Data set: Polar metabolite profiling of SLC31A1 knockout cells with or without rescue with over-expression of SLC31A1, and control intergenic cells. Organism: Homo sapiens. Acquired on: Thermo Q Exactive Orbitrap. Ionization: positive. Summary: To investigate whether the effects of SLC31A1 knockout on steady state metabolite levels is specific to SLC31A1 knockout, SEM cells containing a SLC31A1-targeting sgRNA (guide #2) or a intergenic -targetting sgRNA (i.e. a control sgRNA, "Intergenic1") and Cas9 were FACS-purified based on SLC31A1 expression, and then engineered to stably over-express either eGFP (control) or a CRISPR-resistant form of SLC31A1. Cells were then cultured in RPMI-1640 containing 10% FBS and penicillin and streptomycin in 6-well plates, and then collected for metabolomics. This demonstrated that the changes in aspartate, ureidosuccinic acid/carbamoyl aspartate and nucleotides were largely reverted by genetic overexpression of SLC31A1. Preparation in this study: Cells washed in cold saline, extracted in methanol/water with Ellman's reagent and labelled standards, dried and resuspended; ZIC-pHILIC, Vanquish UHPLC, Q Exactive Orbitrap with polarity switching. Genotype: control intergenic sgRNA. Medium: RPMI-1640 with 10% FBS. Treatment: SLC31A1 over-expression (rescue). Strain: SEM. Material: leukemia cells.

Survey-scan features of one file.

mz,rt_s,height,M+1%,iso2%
198.087,423,1.2e6,-,-
559.999,423,1.1e6,31,45
169.061,423,1.1e6,-,-
258.108,423,8.3e5,-,-
148.050,423,8.0e5,-,-
280.090,423,7.4e5,-,-
165.027,423,7.3e5,-,-
107.060,423,7.0e5,-,-
192.087,423,6.7e5,-,-
776.968,423,6.0e5,32,-
226.082,423,5.9e5,-,-
176.038,423,5.8e5,-,-
208.064,423,5.6e5,-,-
156.077,423,5.6e5,-,-
214.082,423,5.4e5,-,-
341.182,423,5.3e5,-,-
119.016,423,5.3e5,-,-
138.055,423,5.2e5,-,-
259.092,423,4.9e5,-,-
180.077,423,4.7e5,-,-
284.113,423,4.4e5,-,-
160.097,423,4.2e5,-,-
243.097,423,4.2e5,-,-
230.066,423,4.2e5,-,-
242.113,423,4.1e5,-,-
806.942,423,3.7e5,-,-
254.073,423,3.5e5,-,-
327.166,423,3.5e5,-,-
186.124,423,3.5e5,-,-
488.006,423,3.5e5,-,-
367.006,423,3.4e5,-,-
301.049,423,3.3e5,-,-
194.092,423,3.2e5,-,-
284.161,423,3.2e5,-,-
254.114,423,3.2e5,-,-
107.024,423,3.1e5,-,-
186.040,423,3.1e5,-,-
208.071,423,3.1e5,-,-
336.065,423,3.0e5,-,-
195.076,423,2.7e5,-,-
270.109,423,2.6e5,-,-
233.113,423,2.6e5,-,-
293.023,423,2.5e5,-,-
492.961,423,2.4e5,-,-
273.072,423,2.3e5,-,-
271.093,423,2.3e5,-,-
197.092,423,2.2e5,-,-
206.066,423,2.1e5,-,-
170.082,423,2.1e5,-,-
245.113,423,2.1e5,-,-
225.087,423,2.0e5,-,-
193.072,423,1.9e5,-,-
272.124,423,1.9e5,-,-
261.144,425,2.1e6,-,-
215.066,425,1.6e6,-,-
245.077,425,1.5e6,-,-
162.076,425,1.5e6,-,-
231.097,425,1.4e6,-,-
217.118,425,1.3e6,-,-
229.082,425,1.1e6,-,-
205.082,425,9.2e5,-,-
196.072,425,8.7e5,-,-
154.050,425,8.4e5,-,-
201.051,425,7.9e5,-,-
121.040,425,7.0e5,-,-
183.077,425,6.8e5,-,-
256.093,425,5.9e5,-,-
288.203,425,4.9e5,-,-
188.055,425,4.5e5,-,-
303.082,425,4.5e5,-,-
231.061,425,4.3e5,-,-
148.060,425,4.2e5,-,-
260.197,425,3.9e5,-,-
159.022,425,3.6e5,-,-
430.002,425,3.4e5,-,-
170.056,425,3.3e5,-,-
158.027,425,3.3e5,-,-
257.077,425,3.2e5,-,-
275.087,425,3.0e5,-,-
225.098,425,3.0e5,-,-
246.108,425,2.8e5,-,-
238.082,425,2.8e5,-,-
220.082,425,2.7e5,-,-
162.112,425,2.7e5,-,-
203.066,425,2.6e5,-,-
226.071,425,2.6e5,-,-
178.061,425,2.5e5,-,-
244.081,425,2.5e5,-,-
128.047,425,2.4e5,-,-
146.027,425,2.3e5,-,-
136.043,425,2.2e5,-,-
200.055,425,2.2e5,-,-
149.071,425,2.2e5,-,-
160.060,425,2.0e5,-,-
142.086,425,2.0e5,-,-
194.056,425,2.0e5,-,-
141.012,425,1.9e5,-,-
170.045,425,1.8e5,-,-
216.087,425,1.8e5,-,-
194.048,426,2.4e6,-,-
261.108,426,2.1e6,13,-
284.034,426,1.7e6,-,-
114.091,426,1.4e6,-,-
198.055,426,7.2e5,-,-
134.081,426,7.0e5,-,-
147.076,426,5.4e5,-,-
229.118,426,4.8e5,-,-
118.090,426,2.6e5,-,-
126.055,426,2.6e5,-,-
150.076,426,2.6e5,-,-
214.071,426,2.6e5,-,-
168.011,426,2.4e5,-,-
332.134,426,2.0e5,-,-
403.230,426,1.7e5,-,-
182.048,428,1.3e6,-,-
371.054,428,5.3e5,-,-
171.090,428,4.6e5,-,-
159.113,428,4.2e5,-,-
118.091,428,4.1e5,-,-
96.081,428,3.3e5,-,-
356.218,428,3.1e5,-,-
158.045,428,3.1e5,-,-
109.076,428,3.0e5,-,-
170.085,428,2.8e5,-,-
190.071,428,2.5e5,-,-
165.127,428,2.5e5,-,-
362.232,428,2.4e5,-,-
187.108,429,2.3e6,10,-
123.097,429,1.3e6,-,-
84.044,429,5.2e5,-,-
242.077,429,3.9e5,-,-
171.040,429,3.4e5,-,-
134.071,429,2.8e5,-,-
178.107,429,2.7e5,-,-
76.088,429,2.7e5,-,-
299.119,429,2.6e5,-,-
170.100,429,2.5e5,-,-
357.177,429,2.2e5,-,-
100.076,429,2.1e5,-,-
267.038,429,1.8e5,-,-
140.126,429,1.8e5,-,-
217.082,431,1.0e6,-,-
282.083,431,6.7e5,-,-
140.034,431,4.2e5,-,-
146.081,431,3.1e5,-,-
206.988,431,3.0e5,-,-
119.083,431,2.6e5,-,-
174.149,431,2.2e5,-,-
144.987,433,4.1e5,-,-
268.056,433,3.5e5,-,-
204.159,433,2.9e5,-,-
103.039,433,2.2e5,-,-
257.149,433,2.2e5,-,-
354.202,434,3.0e5,-,-
501.390,434,2.7e5,-,-
220.129,434,1.9e5,-,-
112.039,434,1.8e5,-,-
115.934,436,2.7e5,-,-
836.916,437,1.3e6,-,-
440.944,437,1.3e6,-,-
116.080,437,9.0e5,-,-
215.103,437,8.3e5,-,-
204.087,437,5.6e5,-,-
244.094,437,5.5e5,-,-
169.097,437,3.2e5,-,-
122.088,439,4.8e5,-,-
778.517,439,1.7e5,-,-
116.104,441,2.4e6,-,-
116.063,441,1.3e6,-,-
137.035,441,1.2e6,-,-
116.085,441,8.5e5,-,-
122.080,441,6.6e5,-,-
122.089,441,6.0e5,-,-
116.047,441,3.5e5,-,-
116.207,441,3.3e5,-,-
157.097,442,2.2e6,-,-
219.019,442,6.7e5,-,-
220.093,442,2.9e5,-,-
98.060,442,1.9e5,-,-
111.092,444,7.6e5,-,-
327.158,444,6.1e5,-,-
121.087,444,5.8e5,-,-
128.107,444,4.1e5,-,-
163.111,444,3.0e5,-,-
116.061,445,1.5e6,-,-
116.081,445,1.4e6,-,-
116.079,445,1.3e6,-,-
381.137,445,1.1e6,-,-
116.057,445,9.5e5,-,-
116.059,445,9.3e5,-,-
160.034,445,3.6e5,-,-
116.099,445,3.4e5,-,-
116.044,445,3.2e5,-,-
116.092,445,3.2e5,-,-
71.073,445,1.8e5,-,-
122.090,447,6.0e5,-,-
270.145,447,2.6e5,-,-
122.121,447,2.2e5,-,-
91.736,447,1.7e5,-,-
116.105,448,1.8e6,-,-
116.038,448,1.7e6,-,-
786.165,448,5.1e5,-,-
217.107,448,3.4e5,-,-
158.100,448,2.0e5,-,-
310.176,450,3.5e5,-,-
221.017,450,3.1e5,-,-
151.098,450,2.5e5,-,-
243.207,450,2.0e5,-,-
222.112,450,1.8e5,-,-
117.068,452,2.3e6,-,-
375.224,452,1.9e5,-,-
139.123,453,1.8e6,-,-
182.092,453,1.0e6,-,-
195.038,453,4.5e5,-,-
230.077,453,2.4e5,-,-
130.067,455,2.0e6,-,-
184.060,455,1.7e6,10,-
189.123,455,1.2e6,-,-
73.076,455,9.3e5,-,-
137.082,455,5.3e5,-,-
172.108,455,5.1e5,-,-
188.092,455,4.3e5,-,-
194.102,455,2.8e5,-,-
125.082,455,2.6e5,-,-
196.108,455,2.5e5,-,-
166.086,455,2.3e5,-,-
180.077,455,1.7e5,-,-
247.092,456,1.4e6,-,-
354.337,456,2.3e5,-,-
533.983,456,2.2e5,-,-
225.123,456,1.9e5,-,-
215.983,456,1.9e5,-,-
202.082,456,1.7e5,-,-
147.044,458,2.6e6,12,-
196.072,458,2.0e6,9,-
256.093,458,1.6e6,15,-
156.074,458,1.4e6,-,-
202.071,458,1.3e6,-,-
111.055,458,8.7e5,-,-
118.065,458,8.5e5,-,-
202.119,458,6.7e5,-,-
215.175,458,4.3e5,-,-
191.111,458,3.6e5,-,-
200.103,458,3.3e5,-,-
182.073,458,3.2e5,-,-
186.040,458,2.9e5,-,-
191.105,460,2.3e6,-,-
127.076,460,1.6e6,-,-
144.096,460,5.6e5,-,-
343.234,460,4.7e5,-,-
121.065,460,3.5e5,-,-
138.055,460,3.3e5,-,-
178.061,460,3.0e5,-,-
160.097,460,2.8e5,-,-
233.135,460,2.8e5,-,-
223.108,460,2.6e5,-,-
232.129,460,2.2e5,-,-
254.971,460,2.1e5,-,-
220.101,461,1.0e6,18,-
229.155,461,8.8e5,20,-
129.092,461,2.7e5,-,-
192.117,461,2.5e5,-,-
194.113,461,2.4e5,-,-
146.081,463,9.7e5,-,-
230.066,463,2.6e5,-,-
110.060,463,2.3e5,-,-
171.132,463,1.9e5,-,-
663.454,463,1.8e5,-,-
189.078,464,1.1e6,-,-
190.084,464,1.0e6,-,-
189.018,464,2.6e5,-,-
303.099,464,2.2e5,-,-
171.069,464,1.7e5,-,-
158.081,466,7.3e5,-,-
150.998,466,4.2e5,-,-
136.087,466,3.8e5,-,-
133.061,466,2.7e5,-,-
247.202,466,2.2e5,-,-
194.066,466,2.1e5,-,-
235.129,466,1.9e5,-,-
438.379,466,1.8e5,-,-
170.129,468,1.9e6,-,-
191.102,468,1.8e6,-,-
189.096,468,1.0e6,-,-
124.063,468,5.6e5,-,-
267.064,468,4.3e5,-,-
237.109,468,3.6e5,-,-
234.097,468,3.1e5,-,-
189.157,468,2.2e5,-,-
242.113,468,2.1e5,-,-
758.570,468,2.1e5,-,-
301.151,468,1.8e5,-,-
154.097,469,1.5e6,9,-
201.051,469,1.4e6,-,-
161.092,469,1.0e6,-,-
233.113,469,4.4e5,-,-
189.098,469,4.0e5,-,-
190.071,469,3.8e5,-,-
156.076,469,3.6e5,-,-
290.269,469,2.7e5,-,-
115.050,469,2.2e5,-,-
109.076,469,2.1e5,-,-
293.062,469,2.0e5,-,-
239.077,471,4.0e5,-,-
162.105,471,3.5e5,-,-
162.107,471,2.5e5,-,-
124.041,471,1.9e5,-,-
207.106,472,9.1e5,-,-
152.047,472,6.4e5,-,-
231.061,472,3.6e5,-,-
109.101,472,3.4e5,-,-
324.028,472,3.1e5,-,-
146.123,472,2.0e5,-,-
163.110,472,2.0e5,-,-
391.128,472,1.9e5,-,-
331.161,472,1.7e5,-,-
130.050,474,1.8e6,-,-
177.087,474,5.7e5,-,-
170.081,474,2.5e5,-,-
156.138,474,2.0e5,-,-
156.991,476,2.6e5,-,-
146.111,476,2.4e5,-,-
274.103,476,1.8e5,-,-
89.035,477,1.6e6,-,-
230.027,477,7.4e5,-,-
160.133,477,3.0e5,-,-
228.048,477,1.9e5,-,-
200.067,477,1.7e5,-,-
144.102,479,1.2e6,-,-
134.081,479,6.8e5,-,-
261.121,479,3.6e5,-,-
243.097,479,2.8e5,-,-
431.385,479,2.5e5,-,-
277.089,480,1.6e6,-,-
236.014,480,8.5e5,-,-
417.210,480,3.6e5,-,-
261.144,480,2.4e5,-,-
222.087,480,1.9e5,-,-
251.988,480,1.9e5,-,-
156.102,482,9.4e5,-,-
213.123,482,9.1e5,-,-
129.139,482,7.5e5,-,-
105.066,482,3.8e5,-,-
147.022,484,4.5e5,-,-
235.913,484,4.2e5,-,-
112.076,484,4.1e5,-,-
274.187,484,3.3e5,-,-
141.029,484,2.6e5,-,-
103.955,484,2.2e5,-,-
218.114,484,2.2e5,-,-
125.038,484,2.2e5,-,-
434.045,484,1.8e5,-,-
176.092,485,1.8e6,8,-
810.134,485,9.6e5,32,-
255.098,485,4.4e5,-,-
198.043,485,3.9e5,-,-
380.149,485,2.3e5,-,-
513.195,485,2.0e5,-,-
159.076,487,2.2e6,-,-
112.087,487,1.6e6,-,-
183.076,487,1.6e6,8,-
123.040,487,1.3e6,-,-
73.076,487,1.1e6,-,-
124.100,487,8.5e5,-,-
188.103,487,8.5e5,-,-
185.092,487,7.5e5,-,-
137.082,487,6.2e5,-,-
150.058,487,5.6e5,-,-
156.072,487,5.5e5,-,-
156.029,487,4.8e5,-,-
130.086,487,4.6e5,-,-
226.118,487,3.6e5,-,-
139.119,487,3.4e5,-,-
203.139,487,2.9e5,-,-
163.098,487,2.9e5,-,-
220.118,487,2.9e5,-,-
196.108,487,2.6e5,-,-
130.097,487,2.6e5,-,-
142.097,487,2.6e5,-,-
285.108,487,2.5e5,-,-
165.066,487,2.3e5,-,-
142.061,487,2.1e5,-,-
129.102,487,1.8e5,-,-
160.108,487,1.7e5,-,-
316.114,488,3.7e5,-,-
255.109,488,3.1e5,-,-
135.076,488,2.9e5,-,-
272.125,488,2.1e5,-,-
147.984,488,2.1e5,-,-
172.060,488,2.1e5,-,-
205.082,490,1.8e6,8,-
148.097,490,1.4e6,9,-
229.082,490,1.2e6,-,-
248.124,490,2.7e5,-,-
303.137,490,2.3e5,-,-
212.102,492,1.5e6,-,-
221.113,492,3.7e5,-,-
386.011,492,2.1e5,-,-
222.097,493,4.2e5,-,-
276.066,493,2.3e5,-,-
